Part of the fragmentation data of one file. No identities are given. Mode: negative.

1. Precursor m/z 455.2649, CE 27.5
59.0125 64, 71.0125 25, 85.0282 8, 89.0231 17, 95.0125 3, 97.0645 4, 101.0232 10, 113.0229 6, 119.0339 5, 120.0444 3, 171.1011 3, 261.1503 4, 275.2014 5, 281.1293 3, 293.2121 23, 377.2338 10, 455.2648 100

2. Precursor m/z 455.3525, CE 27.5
69.8082 1, 455.3528 100

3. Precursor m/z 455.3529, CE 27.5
229.2254 1, 455.3528 100

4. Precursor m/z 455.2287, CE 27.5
59.0125 100, 71.0125 36, 73.0281 46, 83.0125 13, 85.0281 6, 89.0232 9, 101.0232 36, 113.0232 11, 161.0444 9, 233.1541 75, 234.1577 5, 455.2286 16

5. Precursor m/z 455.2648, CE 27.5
59.0125 49, 71.0125 20, 72.9918 2, 85.0283 6, 89.0231 17, 95.0126 3, 97.0647 2, 101.0232 12, 113.0231 7, 119.0339 6, 120.0444 2, 171.1017 2, 254.1669 2, 275.2010 4, 281.1293 2, 293.2121 27, 377.2327 5, 455.2648 100

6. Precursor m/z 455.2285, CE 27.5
59.0125 100, 71.0125 37, 73.0281 13, 83.0125 6, 85.0282 16, 89.0232 10, 99.0076 5, 101.0232 21, 113.0233 12, 161.0445 15, 369.2270 5, 413.2163 5, 455.2278 43

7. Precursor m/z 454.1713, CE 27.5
57.0332 9, 58.0285 58, 59.0125 39, 71.0125 35, 73.0281 8, 85.0282 40, 89.0231 20, 101.0232 17, 103.0389 89, 113.0232 12, 119.0338 8, 120.0446 5, 131.0489 5, 133.0652 5, 147.0441 30, 161.0598 46, 164.0708 19, 186.0911 5, 188.0703 6, 189.0548 7, 206.0816 100, 207.0849 5, 230.0823 6, 247.0818 37, 248.0923 21, 265.0926 96, 395.1344 26, 454.1717 92

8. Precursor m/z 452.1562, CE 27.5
59.0125 7, 93.0334 6, 108.0206 9, 146.0238 100, 147.0271 5, 164.0344 31, 249.1128 8

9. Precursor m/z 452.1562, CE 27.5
59.0125 7, 93.0334 6, 108.0206 9, 146.0238 100, 147.0271 5, 164.0344 31, 249.1128 8

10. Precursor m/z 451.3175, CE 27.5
59.0125 100, 83.0490 14, 391.2963 41, 392.2999 4

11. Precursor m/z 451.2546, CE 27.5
59.0125 100, 61.9870 14, 71.0125 12, 85.0282 5, 89.0231 10, 101.0232 11, 113.0233 6, 119.0339 5, 161.0445 4, 179.0554 4, 391.2346 9

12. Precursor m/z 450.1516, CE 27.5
59.0125 32, 61.9870 100, 71.0126 9, 85.0281 4, 101.0232 6, 122.0601 6, 152.0707 13, 190.0498 6, 222.0766 5, 387.1557 21, 390.2202 4, 407.2286 6, 408.2319 10

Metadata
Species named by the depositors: Citrus trifoliata
Acquired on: Q Exactive
Data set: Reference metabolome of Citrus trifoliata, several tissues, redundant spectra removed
